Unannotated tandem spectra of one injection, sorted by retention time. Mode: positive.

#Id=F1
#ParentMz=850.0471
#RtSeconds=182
m/z	Intensity
850.045	380
809.011	199
807.991	1000
807.919	48
807.458	62
683.811	43
678.944	55
676.961	42
675.986	195
604.190	65
603.204	133
563.974	103
469.161	46
443.158	42
419.163	43
357.953	47
345.117	45
318.921	54
310.199	56
277.096	48
269.935	48
267.118	49
265.101	59
261.098	60
248.919	44
247.082	65
245.008	68
240.070	64
238.948	51
236.967	44
231.112	50
215.973	47
204.078	43
185.129	71
183.110	43
164.962	51

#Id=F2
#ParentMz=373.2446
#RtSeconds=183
m/z	Intensity
373.247	500
371.137	93
328.213	236
327.149	121
311.145	135
282.185	155
275.173	96
274.171	354
259.109	191
257.146	157
245.182	202
245.095	149
229.139	208
221.135	129
221.108	211
214.118	1000
211.172	236
203.078	230
198.056	177
195.105	185
193.088	486
191.147	225
188.102	228
182.148	138
177.111	230
177.089	449
169.094	112
167.058	141
163.144	135
163.115	259
161.104	138
161.058	188
160.129	121
147.063	107
133.085	222
123.085	250

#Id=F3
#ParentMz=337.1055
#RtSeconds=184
m/z	Intensity
337.104	1000
335.272	40
335.190	93
329.119	75
320.177	56
320.154	35
319.171	56
318.110	38
302.176	74
299.205	75
294.126	53
281.173	39
278.146	70
264.166	73
261.138	47
235.102	58
213.152	52
210.083	92
207.137	73
187.108	57
175.080	62
174.074	62
169.046	27

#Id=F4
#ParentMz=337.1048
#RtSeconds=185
m/z	Intensity
337.105	1000
335.164	111
335.113	15
331.226	20
320.176	62
318.131	51
312.190	60
308.905	35
302.147	57
281.150	36
279.187	41
279.161	57
275.169	65
274.141	28
261.133	44
255.229	41
229.129	15
229.050	39
225.087	44
194.131	43
190.113	62
179.093	63
169.087	43
165.102	44
162.064	51
140.042	20
139.057	68
125.059	36
123.079	49
107.085	38

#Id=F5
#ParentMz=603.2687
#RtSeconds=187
m/z	Intensity
601.228	93
513.195	85
483.279	97
443.232	115
440.159	99
430.225	161
416.165	175
415.165	1000
415.009	99
413.272	83
413.244	151
411.249	89
406.173	99
395.205	139
358.269	95
319.114	143
309.143	91
308.053	119
299.104	77
293.101	137
286.151	105
283.154	107
275.161	87
273.010	97
271.157	113
263.077	181
253.046	97
251.103	161
245.214	79
245.155	95
209.064	127
200.133	103
186.107	131
181.087	157
179.083	93
96.087	89

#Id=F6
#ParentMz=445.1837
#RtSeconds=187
m/z	Intensity
445.186	1000
443.265	115
426.183	111
423.205	97
411.189	74
408.874	63
407.117	60
403.168	58
393.208	66
391.261	124
389.184	60
384.216	66
355.153	58
342.058	91
334.135	57
316.099	69
311.069	110
310.092	127
306.222	118
292.191	61
287.118	72
277.107	69
271.110	97
249.158	55
247.175	82
237.131	97
230.127	66
213.112	96
203.071	94
200.008	55
198.112	64
187.029	71
184.073	77
181.096	75
159.089	107
97.071	68

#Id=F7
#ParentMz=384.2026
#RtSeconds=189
m/z	Intensity
382.188	164
365.197	236
339.187	145
337.201	164
330.174	202
327.713	95
324.791	76
324.224	194
323.240	179
311.188	160
307.149	221
303.193	232
289.161	247
287.116	152
280.159	350
267.116	198
262.059	148
257.100	232
242.198	243
240.160	289
223.183	198
223.085	137
201.122	190
185.096	304
183.063	156
177.120	247
161.040	285
159.120	262
157.126	232
143.109	156
143.067	232
140.122	202
133.086	1000
117.088	285
90.061	202
89.057	141

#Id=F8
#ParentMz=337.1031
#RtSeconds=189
m/z	Intensity
337.107	1000
335.181	131
335.146	114
317.172	99
315.120	90
310.175	36
300.189	139
296.221	73
295.290	34
289.166	107
277.155	120
259.152	79
235.167	64
165.090	75
161.099	135
120.081	161

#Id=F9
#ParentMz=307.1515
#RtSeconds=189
m/z	Intensity
307.152	1000
305.181	106
305.136	149
301.080	103
297.113	85
291.132	199
290.160	113
289.136	67
285.070	113
271.188	103
247.131	78
236.124	129
229.147	135
205.080	89
201.112	126
188.104	96
187.111	66
184.071	64
179.141	110
179.095	59
157.103	117
147.080	140

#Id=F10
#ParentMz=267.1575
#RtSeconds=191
m/z	Intensity
267.155	1000
265.257	85
249.140	74
247.130	111
231.204	148
231.134	151
221.151	70
209.115	249
207.093	140
204.985	155
199.120	129
195.114	116
185.081	120
129.093	142
124.013	111
108.084	144

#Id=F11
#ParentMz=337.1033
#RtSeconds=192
m/z	Intensity
335.190	1000
334.034	216
324.155	352
322.061	309
320.190	230
315.162	417
306.055	280
281.040	611
277.151	360
223.092	388
220.091	345
213.128	367
197.134	468
194.048	194
192.102	676
186.129	468
174.187	266
166.093	432
133.087	158
112.045	367
97.100	374
86.098	518

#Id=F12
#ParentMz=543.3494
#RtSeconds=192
m/z	Intensity
507.534	279
506.174	297
498.657	341
431.279	283
427.299	248
413.230	496
412.238	305
412.204	279
368.965	305
368.276	336
359.224	1000
354.206	274
349.179	270
344.088	243
343.106	385
342.219	283
326.155	323
298.205	367
251.115	243
246.134	810
237.126	429
228.142	633
228.123	310
212.109	283
201.103	266
199.066	327
187.100	314
185.122	434
183.147	257
181.051	279
177.114	314
165.088	257
95.009	283
94.972	297
86.104	350
86.092	239

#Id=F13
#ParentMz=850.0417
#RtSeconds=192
m/z	Intensity
848.457	63
831.529	61
811.023	72
810.024	81
809.010	246
807.997	1000
807.929	51
695.986	69
676.995	61
675.970	227
640.263	51
622.086	52
583.971	96
579.094	52
563.990	75
563.945	53
543.967	195
480.020	57
460.986	106
460.014	102
458.122	56
451.948	55
411.931	61
370.959	71
348.978	83
339.947	56
321.110	50
304.998	59
281.146	65
275.149	61
247.929	54
214.110	51
177.053	53
175.116	71
171.993	64
123.047	88

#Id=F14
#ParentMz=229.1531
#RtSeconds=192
m/z	Intensity
229.155	147
213.077	103
212.134	195
186.150	1000
184.171	198
163.962	149
147.081	178
141.101	135
140.107	331
135.117	181
131.090	149
125.092	147
123.113	184
111.081	172
99.042	124
90.063	161
86.069	152
81.073	305

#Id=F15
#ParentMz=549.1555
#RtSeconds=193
m/z	Intensity
549.159	1000
547.187	60
546.291	51
505.248	48
489.269	47
391.141	65
383.961	62
348.986	50
337.111	66
326.135	67
307.188	49
301.183	66
293.136	63
286.142	64
261.024	56
251.171	49
245.069	56
233.087	64
231.143	50
216.140	54
207.066	51
188.111	53
182.054	53
181.045	73
177.105	47
171.124	68
165.130	45
162.082	48
151.981	46
131.978	58
131.073	60
129.101	45
120.077	69
117.957	44
115.960	63
113.968	54

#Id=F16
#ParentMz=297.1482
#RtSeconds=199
m/z	Intensity
297.151	1000
295.193	175
295.143	323
280.132	278
279.190	301
279.132	605
277.150	233
262.185	197
257.245	569
257.220	184
255.231	220
252.193	309
247.081	377
241.196	215
238.086	206
237.115	282
237.091	206
223.159	327
220.180	197
214.110	233
213.087	224
211.079	426
193.162	247
193.089	251
191.071	206
189.010	215
175.112	220
159.075	287
151.050	233
145.094	278
139.120	296
131.085	282
121.097	296
110.107	211
109.106	368
108.080	323

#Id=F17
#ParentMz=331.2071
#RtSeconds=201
m/z	Intensity
329.202	1000
322.186	573
318.096	583
315.120	438
314.135	396
313.276	459
313.201	583
307.198	459
304.165	959
303.201	625
288.986	865
287.159	448
259.085	594
253.133	906
248.102	354
247.011	719
239.167	365
234.133	167
233.121	812
233.070	635
225.956	188
217.150	365
216.098	490
202.144	646
185.048	146
177.050	573
174.091	802
166.096	448
121.070	760
93.004	542

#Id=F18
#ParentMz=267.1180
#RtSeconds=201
m/z	Intensity
267.119	1000
249.153	190
247.163	100
246.046	84
245.195	90
245.045	110
231.138	64
215.128	64
210.033	68
208.127	96
191.100	120
189.078	64
167.069	66
151.114	142
150.059	98
147.111	82
141.089	72
95.085	74

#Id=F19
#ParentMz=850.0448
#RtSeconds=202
m/z	Intensity
850.035	391
847.367	63
809.998	80
809.012	317
807.997	1000
675.960	53
655.993	84
655.950	83
650.743	64
563.949	93
551.131	53
544.974	56
543.975	64
541.942	61
533.161	62
506.272	53
471.957	125
452.268	68
442.004	55
411.015	52
386.241	56
376.158	63
339.940	64
339.151	53
319.943	60
309.967	55
297.937	50
271.169	68
265.150	60
254.964	97
236.962	52
236.135	50
230.153	52
227.922	131
197.131	56
188.120	71

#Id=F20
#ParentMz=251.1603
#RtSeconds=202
m/z	Intensity
251.160	1000
229.102	70
227.085	66
211.091	159
206.078	130
205.125	64
157.064	100
131.082	93
122.063	98

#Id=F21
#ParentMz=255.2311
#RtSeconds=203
m/z	Intensity
255.228	568
253.109	117
239.153	312
238.215	109
237.223	1000
220.216	160
219.212	285
217.831	109
214.052	133
197.183	117
195.177	109
195.090	109
194.197	131
189.008	101
185.155	195
157.122	192
149.134	147
137.131	128
135.121	179
127.149	171
126.100	171
123.118	149
121.107	189
115.074	187
111.077	187
109.097	171
97.097	141
93.069	197

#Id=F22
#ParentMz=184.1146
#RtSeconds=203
m/z	Intensity
184.112	905
181.129	345
180.088	259
178.982	255
167.109	282
165.084	241
161.973	218
161.099	1000
160.970	214
159.971	227
159.932	255
143.090	386
141.957	241
109.101	291
97.963	455
95.085	268

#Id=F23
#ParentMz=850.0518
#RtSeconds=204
m/z	Intensity
850.042	501
813.180	45
808.996	146
807.997	1000
796.835	44
755.386	74
717.256	59
676.975	45
675.971	174
655.950	55
635.984	45
563.952	66
551.346	53
544.982	59
482.975	56
449.954	46
431.945	44
399.144	44
327.986	60
321.159	54
320.918	61
319.921	54
299.932	79
293.185	51
270.092	48
245.933	76
241.156	43
236.957	46
229.096	50
227.148	86
218.069	59
209.119	48
195.097	62
169.092	73
165.051	59
137.069	46

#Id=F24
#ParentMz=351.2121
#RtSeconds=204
m/z	Intensity
349.248	354
349.215	360
333.211	388
333.163	438
327.170	180
327.144	185
325.210	348
321.118	348
314.080	337
309.159	270
308.148	180
303.114	225
293.121	157
292.192	365
287.120	275
286.101	315
235.100	1000
211.208	107
210.129	365
197.142	281
123.087	270

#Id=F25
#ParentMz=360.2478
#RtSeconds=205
m/z	Intensity
358.266	87
358.214	211
343.206	324
337.148	74
335.206	135
333.116	100
329.139	137
327.208	314
324.169	113
318.989	116
317.135	124
313.180	142
309.201	87
300.206	98
299.090	132
298.176	98
297.123	69
281.092	103
263.189	124
256.213	103
256.070	148
247.163	108
238.220	106
226.029	82
207.170	179
201.125	778
199.147	103
174.143	166
173.128	1000
167.108	132
165.087	121
163.078	145
160.135	697
134.087	182
125.001	92
119.047	172

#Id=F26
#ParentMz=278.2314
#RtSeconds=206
m/z	Intensity
278.234	1000
261.921	87
260.135	161
259.236	265
241.197	183
237.093	178
233.163	257
230.207	274
219.205	213
203.137	239
186.184	230
151.968	96

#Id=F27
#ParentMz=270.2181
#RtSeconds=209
m/z	Intensity
254.178	159
251.148	87
247.230	164
230.218	77
229.218	341
228.215	246
227.215	744
212.201	156
212.089	123
211.220	179
211.198	85
210.185	1000
197.058	92
189.130	105
181.186	182
171.100	49
165.064	154
153.136	154
149.129	223
125.102	167
123.116	190
97.108	182
95.083	277
93.068	249
91.056	164

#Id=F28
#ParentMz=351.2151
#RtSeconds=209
m/z	Intensity
351.211	1000
349.197	215
347.127	45
334.188	60
333.201	32
318.174	80
315.235	32
301.159	70
293.184	74
276.272	21
273.171	63
267.073	70
265.143	57
260.202	71
251.179	116
241.159	73
220.090	136
219.112	57
191.152	102
145.097	76
99.045	74

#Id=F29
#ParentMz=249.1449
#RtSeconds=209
m/z	Intensity
249.143	1000
233.230	155
231.131	142
227.059	89
175.109	86
147.117	166

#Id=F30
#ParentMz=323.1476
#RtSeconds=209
m/z	Intensity
323.147	1000
321.122	184
319.234	275
317.190	225
307.186	213
282.905	344
280.204	82
276.078	303
275.147	188
270.087	90
266.157	197
265.245	229
265.135	238
257.136	250
254.136	184
249.122	217
239.079	303
227.193	217
216.126	213
205.156	266
195.110	193
185.154	213
176.981	164
149.029	188
117.088	98
109.063	451

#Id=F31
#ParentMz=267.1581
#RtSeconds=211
m/z	Intensity
251.829	183
231.094	983
219.118	1000
210.137	317
209.185	750
189.089	667
185.088	1000
164.112	533
155.081	300
125.093	417
99.078	834

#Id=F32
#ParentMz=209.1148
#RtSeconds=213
m/z	Intensity
209.118	1000
166.108	99
163.103	202
153.095	208
149.078	76
106.039	146
101.058	135
83.975	111

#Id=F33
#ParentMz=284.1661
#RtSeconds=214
m/z	Intensity
267.171	100
266.248	65
264.156	44
261.246	77
247.167	104
243.239	92
232.168	91
226.227	108
225.214	45
224.138	96
223.133	1000
197.160	93
194.076	59
183.098	87
173.155	117
171.141	71
157.134	76
153.132	87
89.062	67
81.067	69

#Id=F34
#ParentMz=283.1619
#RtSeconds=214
m/z	Intensity
283.164	707
265.260	114
264.145	191
241.141	85
225.221	111
225.104	111
224.206	120
224.132	331
223.132	1000
223.089	199
219.139	145
199.205	160
171.137	177
165.135	154
163.150	208
143.105	140
120.967	185
103.077	248
97.090	145

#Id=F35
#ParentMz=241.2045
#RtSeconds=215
m/z	Intensity
237.031	197
227.110	88
223.215	228
223.037	154
207.138	311
205.198	136
203.127	145
201.177	316
200.166	618
185.112	206
181.159	215
154.118	127
123.119	1000
95.087	390

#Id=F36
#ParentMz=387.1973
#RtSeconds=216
m/z	Intensity
387.202	1000
385.222	169
385.179	253
385.128	194
382.902	72
372.276	160
372.236	118
371.207	160
369.239	211
367.207	198
363.246	51
352.224	211
351.223	156
348.102	152
346.131	219
339.110	165
338.148	203
311.194	194
306.211	219
280.133	139
278.219	274
271.297	68
259.191	240
233.063	456
229.119	135
226.991	186
203.122	291
194.147	152
175.031	156
160.128	190
136.072	160
123.077	266

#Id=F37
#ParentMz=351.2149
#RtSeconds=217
m/z	Intensity
351.212	1000
349.200	374
349.128	55
343.247	87
334.072	127
327.108	73
317.144	85
293.160	73
293.041	28
291.150	51
276.082	135
274.178	123
265.151	59
220.100	113
216.126	95
214.122	69
199.131	150
176.087	174
171.139	97
166.079	101
150.058	121
124.084	87
120.084	117

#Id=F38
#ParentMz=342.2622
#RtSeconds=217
m/z	Intensity
342.263	1000
340.736	27
340.214	127
337.234	161
327.198	268
327.110	66
326.015	170
325.177	118
324.210	145
321.181	125
316.027	68
306.226	63
306.179	127
305.100	120
289.171	107
289.147	84
284.265	95
281.221	154
279.075	50
267.203	145
267.158	82
245.193	131
237.157	52
231.085	125
221.153	263
217.072	116
212.127	136
210.099	147
187.025	172
181.138	136
167.105	95
163.075	79
143.111	129
121.101	122

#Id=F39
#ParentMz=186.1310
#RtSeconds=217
m/z	Intensity
186.133	556
181.123	219
167.104	141
163.114	1000
154.962	185
149.137	185
145.103	239
125.061	165
109.065	148

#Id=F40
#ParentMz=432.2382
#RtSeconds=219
m/z	Intensity
432.237	1000
430.341	306
430.204	117
417.236	120
404.885	139
389.267	106
384.127	184
375.218	248
372.242	162
361.229	123
355.180	212
353.136	109
348.177	203
314.136	120
312.108	175
299.148	162
294.214	281
293.210	858
285.161	125
279.079	170
275.197	134
262.100	123
258.040	137
249.144	139
233.074	159
221.137	145
217.148	320
215.032	125
193.086	184
177.111	496
170.117	137
159.113	195
149.131	120
133.089	694
109.064	156
89.059	454

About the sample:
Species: Homo sapiens
Acquired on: maXis
Preparation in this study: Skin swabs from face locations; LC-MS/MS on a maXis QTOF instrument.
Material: facial skin swab
Time: day 14, 88 hours after use
Treatment: Colgate facial cleanser
Title: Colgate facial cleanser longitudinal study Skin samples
